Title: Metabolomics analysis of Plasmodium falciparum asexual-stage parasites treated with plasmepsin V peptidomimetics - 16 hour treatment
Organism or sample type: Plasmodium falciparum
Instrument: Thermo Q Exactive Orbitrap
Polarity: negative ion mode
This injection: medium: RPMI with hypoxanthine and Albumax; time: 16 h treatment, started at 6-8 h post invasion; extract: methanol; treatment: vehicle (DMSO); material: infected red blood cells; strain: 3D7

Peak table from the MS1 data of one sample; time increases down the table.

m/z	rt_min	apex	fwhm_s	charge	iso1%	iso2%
417.976	11.65	8.7e4	76	-	-	-
291.896	11.67	2.5e5	42	-	-	-
611.957	11.67	6.6e4	52	-	-	-
505.991	11.67	5.5e4	68	-	-	-
500.816	11.68	1.3e5	55	-	-	-
258.910	11.70	1.1e5	39	-	-	-
589.912	11.70	6.3e4	61	-	-	-
168.050	11.72	1.0e5	173	-	-	-
224.166	11.72	8.1e4	114	-	-	-
416.842	11.72	7.2e4	55	-	-	-
350.103	11.72	5.8e4	14	-	-	-
325.185	11.75	7.8e4	188	-	-	-
220.083	11.77	2.8e5	39	-	-	-
394.851	11.77	2.0e5	57	-	-	-
238.913	11.78	1.1e5	42	-	-	-
119.035	11.80	2.8e5	39	-	-	-
100.040	11.81	1.1e5	38	-	-	-
483.947	11.81	6.5e4	80	-	-	-
356.001	11.81	5.0e4	67	-	-	-
225.100	11.83	7.5e4	16	-	-	-
175.073	11.83	5.5e4	21	-	-	-
128.072	11.86	1.7e5	15	-	-	-
340.001	11.86	5.4e4	14	-	-	-
434.843	11.88	1.1e5	53	-	-	-
283.079	11.90	6.3e4	41	-	-	-
182.044	11.90	6.1e4	31	-	-	-
126.905	11.91	6.0e4	21	-	-	-
256.059	11.91	6.0e4	32	-	-	-
191.056	11.93	1.4e5	19	-	-	-
328.879	11.96	2.4e5	59	-	-	-
211.084	11.96	5.4e4	23	-	-	-
254.067	11.98	1.1e5	16	1	17	-
143.916	11.98	6.1e4	6	-	-	-
105.019	12.03	1.1e5	19	-	-	-
350.870	12.03	5.9e4	78	-	-	-
312.011	12.04	1.8e5	85	-	-	-
156.064	12.04	9.1e4	19	-	-	-
337.162	12.04	7.7e4	15	1	21	-
122.976	12.04	5.9e4	81	-	-	-
117.075	12.06	1.2e5	17	-	-	-
255.133	12.06	9.0e4	11	-	-	-
201.125	12.08	2.1e5	15	1	10	-
539.929	12.08	7.0e4	12	-	-	-
377.983	12.09	1.4e5	75	1	7	-
200.055	12.11	9.1e4	16	-	-	-
569.266	12.12	1.7e5	122	1	40	-
398.131	12.12	1.1e5	20	-	-	-
129.019	12.12	9.1e4	35	-	-	-
205.083	12.16	6.6e4	20	-	-	-
115.004	12.17	6.1e4	27	-	-	-
199.023	12.19	1.6e5	25	1	9	-
245.114	12.19	1.2e5	15	1	15	-
209.067	12.19	6.7e4	16	-	-	-
253.117	12.19	5.9e4	11	-	-	-
165.041	12.21	1.9e5	21	-	-	-
629.378	12.21	1.3e5	20	-	-	-
87.009	12.24	3.2e5	7	-	-	-
224.057	12.24	1.7e5	14	1	10	-
537.913	12.27	8.5e4	19	-	-	-
198.039	12.29	6.9e4	20	-	-	-
139.040	12.30	7.3e4	14	-	-	-
577.905	12.32	5.9e4	19	-	-	-
409.968	12.32	5.1e4	15	-	-	-
431.949	12.34	1.6e5	18	1	13	-
425.932	12.34	1.2e5	19	1	13	-
465.925	12.34	9.4e4	17	-	-	-
154.049	12.34	8.9e4	16	-	-	-
260.013	12.34	8.5e4	13	-	-	-
325.985	12.35	2.3e5	15	1	10	-
365.977	12.35	1.5e5	16	1	13	-
251.101	12.35	1.3e5	15	1	8	-
319.968	12.35	1.1e5	16	-	-	-
253.996	12.35	8.3e4	12	-	-	-
115.059	12.35	7.2e4	15	-	-	-
566.393	12.35	6.6e4	18	-	-	-
359.961	12.37	1.2e5	17	-	-	-
471.942	12.37	1.0e5	17	1	8	-
531.896	12.37	7.6e4	19	-	-	-
294.180	12.37	7.2e4	175	-	-	-
222.039	12.37	6.5e4	20	-	-	-
250.037	12.38	1.5e5	162	-	-	-
167.058	12.38	1.1e5	174	-	-	-
227.167	12.38	5.0e4	105	-	-	-
316.045	12.38	4.9e4	55	-	-	-
575.312	12.38	4.8e4	55	1	51	-
290.029	12.43	1.3e5	78	-	-	-
310.878	12.43	7.7e4	75	-	-	-
111.020	12.48	1.2e5	15	-	-	-
306.898	12.48	1.0e5	66	-	-	-
272.019	12.48	6.5e4	95	-	-	-
206.047	12.50	2.0e5	127	-	-	-
500.816	12.50	5.5e4	16	-	-	-
291.895	12.51	5.9e4	12	-	-	-
262.907	12.53	1.8e5	72	-	-	-
260.114	12.53	1.2e5	13	1	18	-
288.885	12.53	8.0e4	14	-	-	-
238.913	12.53	7.4e4	9	-	-	-
342.075	12.56	1.3e5	19	1	13	-
364.057	12.58	5.5e4	13	-	-	-
246.981	12.60	1.2e5	16	-	-	-
